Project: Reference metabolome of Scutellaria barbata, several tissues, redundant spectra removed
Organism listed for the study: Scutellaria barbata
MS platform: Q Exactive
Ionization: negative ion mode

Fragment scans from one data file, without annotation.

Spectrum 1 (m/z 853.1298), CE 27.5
117.0346   4,
154.0424   2,
226.0275   8,
254.0226   4,
269.0458   10,
297.0406   82,
312.0643   13,
327.0876   78,
328.0916   4,
407.0446   100,
408.0468   5

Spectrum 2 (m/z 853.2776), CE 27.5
71.0139   4,
85.0296   2,
148.0532   88,
163.0402   17,
163.0766   100,
178.0634   17,
193.0872   24,
203.0562   5

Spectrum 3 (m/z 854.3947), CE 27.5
183.0122   16,
197.0279   14,
198.0361   4,
293.2129   2,
294.2156   3,
295.2185   2,
297.1531   100,
298.1560   3

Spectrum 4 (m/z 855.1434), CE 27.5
117.0345   5,
154.0421   3,
178.9985   3,
226.0276   10,
243.0658   2,
254.0218   3,
269.0453   9,
271.0614   5,
297.0404   94,
298.0443   7,
312.0645   19,
327.0874   93,
328.0913   8,
407.0443   100,
408.0469   7

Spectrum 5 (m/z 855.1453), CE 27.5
117.0346   5,
154.0431   4,
178.9992   3,
226.0268   7,
254.0231   3,
269.0465   9,
297.0407   86,
298.0439   5,
312.0631   16,
327.0877   88,
328.0905   7,
345.0938   2,
407.0443   100,
408.0449   7,
507.5779   2,
827.0012   2

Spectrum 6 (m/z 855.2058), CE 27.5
65.9986   73,
108.0094   9,
133.0175   10,
136.0042   17,
163.9989   12,
166.0145   9,
171.0455   8,
175.9993   56,
199.9998   11,
203.9934   29,
218.0093   9,
242.0827   23,
246.0045   9,
268.0612   49,
269.0467   12,
270.0771   45,
280.0616   93,
294.0774   8,
296.0563   58,
304.0614   8,
308.0561   100,
322.0724   18,
332.0568   10,
340.0817   25,
348.0505   17,
350.0684   43,
360.0517   11,
366.0614   13,
376.0467   21,
378.0619   26,
406.0568   11,
436.0696   16,
657.1157   98,
658.1210   9,
675.1253   45,
689.1490   30

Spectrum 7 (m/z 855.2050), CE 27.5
64.0193   10,
65.9985   66,
69.0908   15,
69.0950   20,
108.0093   10,
122.0252   8,
136.0042   15,
163.9998   16,
171.0457   14,
175.9989   63,
203.9944   16,
218.0098   9,
240.0670   8,
242.0828   32,
246.0046   9,
252.0670   8,
268.0615   49,
270.0779   45,
280.0618   100,
296.0561   56,
308.0563   88,
322.0721   19,
332.0567   11,
340.0830   29,
348.0484   8,
350.0660   58,
366.0627   20,
376.0467   17,
378.0610   23,
388.0457   8,
406.0553   18,
418.0552   8,
436.0676   10,
657.1163   90,
675.1268   49,
689.1410   34

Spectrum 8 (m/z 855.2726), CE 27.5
70.0813   4,
73.0295   3,
96.9598   3,
99.0089   5,
101.0247   3,
113.0243   3,
116.9288   4,
119.0505   4,
147.0453   3,
148.0531   3,
174.0321   5,
191.0710   3,
249.0550   2,
251.0714   7,
263.0722   5,
264.0798   5,
267.0664   15,
279.0663   14,
279.1029   4,
282.0897   9,
294.0539   5,
294.0903   7,
295.0611   3,
309.0764   5,
322.0851   4,
323.0557   9,
323.0932   4,
326.0801   2,
338.0797   18,
341.1030   23,
353.1031   100,
354.1060   6,
371.1152   9,
781.2697   9,
793.2768   8,
811.2891   4

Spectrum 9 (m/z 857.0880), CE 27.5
79.9575   4,
110.0010   9,
111.0090   2,
134.0375   2,
135.0454   4,
137.9960   4,
139.0039   5,
153.0195   4,
165.9908   12,
300.0276   46,
313.0365   3,
315.0511   84,
316.0542   3,
395.0079   100,
396.0103   3

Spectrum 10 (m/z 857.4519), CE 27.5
183.0122   6,
197.0279   14,
198.0357   4,
311.1690   100,
312.1722   4

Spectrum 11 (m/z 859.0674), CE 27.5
111.0089   7,
135.0452   2,
139.0038   8,
166.9988   4,
301.0355   100,
302.0391   5,
380.9923   47,
381.9961   2

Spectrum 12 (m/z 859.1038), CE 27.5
79.9574   4,
110.0011   10,
111.0089   3,
135.0456   3,
137.9959   4,
139.0035   4,
153.0195   3,
165.9908   12,
284.0317   3,
299.0572   4,
300.0278   41,
313.0344   2,
315.0514   78,
316.0551   3,
395.0079   100,
396.0112   4
